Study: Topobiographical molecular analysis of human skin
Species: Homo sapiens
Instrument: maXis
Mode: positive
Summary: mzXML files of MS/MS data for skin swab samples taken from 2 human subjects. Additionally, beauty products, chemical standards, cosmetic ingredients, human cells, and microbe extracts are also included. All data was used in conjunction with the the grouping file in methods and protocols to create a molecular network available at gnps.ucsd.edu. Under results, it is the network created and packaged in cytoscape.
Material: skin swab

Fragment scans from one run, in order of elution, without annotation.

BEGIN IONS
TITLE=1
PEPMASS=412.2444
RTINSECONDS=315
93.070 6
103.056 13
105.035 12
105.070 9
106.042 6
107.089 8
119.086 100
120.090 15
123.045 7
131.976 7
135.081 20
177.091 68
178.096 8
195.106 8
201.102 10
217.091 6
255.916 6
268.884 7
273.171 15
307.863 6
370.007 9
400.016 8
END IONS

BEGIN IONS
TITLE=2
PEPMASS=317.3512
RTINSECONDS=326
92.012 20
99.116 19
105.034 20
109.100 20
141.088 19
141.161 21
141.956 20
149.059 100
150.063 40
159.968 23
189.190 22
250.947 19
276.997 24
279.224 20
END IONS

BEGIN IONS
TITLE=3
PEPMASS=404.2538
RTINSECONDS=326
107.049 26
107.969 6
108.052 7
119.079 7
133.068 7
135.078 25
160.961 8
161.094 6
173.102 19
191.107 58
192.110 11
237.069 9
237.146 100
238.154 17
253.916 7
263.170 7
310.047 8
323.164 12
324.158 5
325.168 7
330.897 6
369.196 6
END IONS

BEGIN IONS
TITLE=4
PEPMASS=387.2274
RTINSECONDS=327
91.055 6
104.866 6
117.069 5
119.085 7
121.103 5
123.077 6
132.061 6
133.065 6
144.058 6
145.066 14
147.080 13
148.080 5
149.057 5
149.092 6
155.060 5
191.106 100
192.112 12
223.985 5
235.105 5
237.147 42
238.151 13
318.123 5
END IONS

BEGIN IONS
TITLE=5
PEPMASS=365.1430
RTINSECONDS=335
107.033 21
150.895 17
181.225 21
210.974 19
244.103 18
307.239 21
327.147 19
363.156 100
END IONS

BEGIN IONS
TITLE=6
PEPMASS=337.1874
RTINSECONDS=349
97.096 92
227.129 100
314.061 79
319.212 83
END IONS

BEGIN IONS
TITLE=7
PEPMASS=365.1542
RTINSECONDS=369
113.098 88
214.014 85
280.875 92
281.095 81
294.880 96
305.249 77
306.870 96
322.139 100
322.914 77
343.157 88
343.886 73
END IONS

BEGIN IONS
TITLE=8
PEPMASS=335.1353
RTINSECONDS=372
95.083 64
149.062 64
150.061 100
151.063 64
184.892 58
209.075 58
214.919 86
222.873 61
250.896 69
271.056 53
290.980 64
326.870 53
332.333 53
333.341 94
END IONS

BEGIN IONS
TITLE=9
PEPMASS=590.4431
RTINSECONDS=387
91.050 24
121.072 24
133.084 19
167.099 24
177.112 22
199.090 25
210.117 27
221.131 27
284.170 24
291.235 36
298.174 16
315.176 23
342.200 27
365.132 20
381.280 27
416.058 25
447.261 43
501.144 24
547.467 24
573.393 100
574.398 80
575.388 37
END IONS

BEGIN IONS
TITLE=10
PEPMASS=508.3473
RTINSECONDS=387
231.110 63
248.913 73
259.112 83
275.909 67
376.875 63
449.791 100
454.666 73
465.793 63
473.929 67
503.822 67
505.388 70
END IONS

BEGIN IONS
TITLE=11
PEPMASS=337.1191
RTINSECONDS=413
276.815 92
331.205 76
335.126 68
335.166 100
END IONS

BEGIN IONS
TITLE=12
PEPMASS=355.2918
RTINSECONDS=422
162.911 76
216.026 88
221.848 76
276.901 100
292.920 88
295.276 64
313.306 92
331.303 84
353.341 76
END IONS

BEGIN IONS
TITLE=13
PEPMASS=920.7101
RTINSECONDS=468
175.986 14
229.921 16
236.962 16
299.922 18
321.931 51
339.937 20
431.952 15
433.945 36
451.955 16
453.948 50
543.960 23
563.964 17
564.953 18
565.962 49
566.954 15
603.534 39
604.539 23
657.971 25
677.975 62
678.972 21
789.993 100
790.996 32
END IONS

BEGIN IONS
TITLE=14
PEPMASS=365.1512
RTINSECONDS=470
107.089 68
151.098 65
243.097 100
283.150 47
321.126 59
348.317 71
END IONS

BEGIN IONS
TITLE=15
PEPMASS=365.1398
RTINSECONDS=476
243.096 6
365.135 100
END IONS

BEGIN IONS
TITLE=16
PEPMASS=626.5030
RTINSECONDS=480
127.149 61
141.112 100
162.080 70
224.065 61
250.132 58
343.321 49
368.925 67
581.448 70
END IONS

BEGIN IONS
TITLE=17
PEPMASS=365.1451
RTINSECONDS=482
242.843 67
243.097 100
300.901 63
363.243 50
END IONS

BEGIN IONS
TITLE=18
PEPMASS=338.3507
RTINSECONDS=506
129.114 81
149.132 100
152.145 74
159.973 78
177.161 74
212.212 89
223.244 74
240.057 74
240.239 78
254.244 67
303.308 52
319.198 85
336.180 74
END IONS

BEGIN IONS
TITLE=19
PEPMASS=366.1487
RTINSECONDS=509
112.081 73
129.989 100
158.961 81
243.100 62
336.902 77
364.360 81
END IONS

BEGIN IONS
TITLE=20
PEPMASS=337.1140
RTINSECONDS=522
129.989 92
135.006 92
184.889 76
188.152 100
273.171 80
293.191 68
303.119 80
321.325 80
335.306 100
END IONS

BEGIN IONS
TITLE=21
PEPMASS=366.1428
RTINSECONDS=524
103.072 87
107.965 83
131.084 91
174.935 100
243.096 65
257.866 83
END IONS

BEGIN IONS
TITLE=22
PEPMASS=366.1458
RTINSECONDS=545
141.116 56
151.097 100
203.054 59
214.975 56
239.930 62
244.106 62
END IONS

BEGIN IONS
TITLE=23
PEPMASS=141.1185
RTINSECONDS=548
98.072 24
99.969 16
100.106 14
112.086 100
115.964 14
116.970 18
122.023 14
123.066 16
126.965 14
127.951 17
END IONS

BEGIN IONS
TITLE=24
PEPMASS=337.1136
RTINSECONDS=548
107.967 68
200.875 71
335.218 100
END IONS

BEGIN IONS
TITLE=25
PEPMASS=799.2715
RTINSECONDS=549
100.087 14
115.112 41
116.112 13
117.091 14
173.153 53
227.205 26
233.170 20
243.171 27
291.217 13
301.219 19
322.896 13
334.760 15
356.776 13
400.282 15
414.810 13
791.590 16
792.459 18
795.530 14
796.625 25
797.268 42
797.608 100
797.705 22
END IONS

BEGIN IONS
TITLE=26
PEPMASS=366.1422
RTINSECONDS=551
107.969 17
129.985 23
243.092 32
366.140 100
END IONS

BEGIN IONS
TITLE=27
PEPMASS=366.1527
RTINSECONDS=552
110.103 79
151.092 63
197.972 100
243.104 83
325.047 92
347.313 79
END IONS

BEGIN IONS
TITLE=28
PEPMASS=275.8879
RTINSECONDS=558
98.919 6
107.967 100
108.961 6
123.940 8
125.974 5
129.991 8
140.152 5
141.064 5
143.017 5
189.092 5
191.038 5
191.066 5
192.944 26
209.107 5
221.152 5
236.060 5
242.147 5
254.060 5
256.266 6
270.952 5
273.165 8
273.264 5
END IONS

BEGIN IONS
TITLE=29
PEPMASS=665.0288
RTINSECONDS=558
117.089 47
135.098 38
135.119 40
173.149 67
175.129 65
220.213 40
227.202 53
228.203 64
229.177 40
251.186 36
290.715 40
298.732 44
366.774 36
389.767 44
394.803 40
406.796 45
427.224 42
510.911 44
655.989 100
657.010 40
659.365 38
663.486 53
END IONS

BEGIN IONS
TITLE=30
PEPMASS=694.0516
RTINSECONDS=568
115.113 100
173.154 70
175.130 63
195.152 51
204.180 39
233.908 39
270.229 42
278.287 46
285.845 42
297.281 40
341.263 46
373.767 44
386.817 47
387.298 39
414.823 40
466.381 39
588.763 42
685.004 46
685.518 46
686.022 74
687.973 39
691.628 40
END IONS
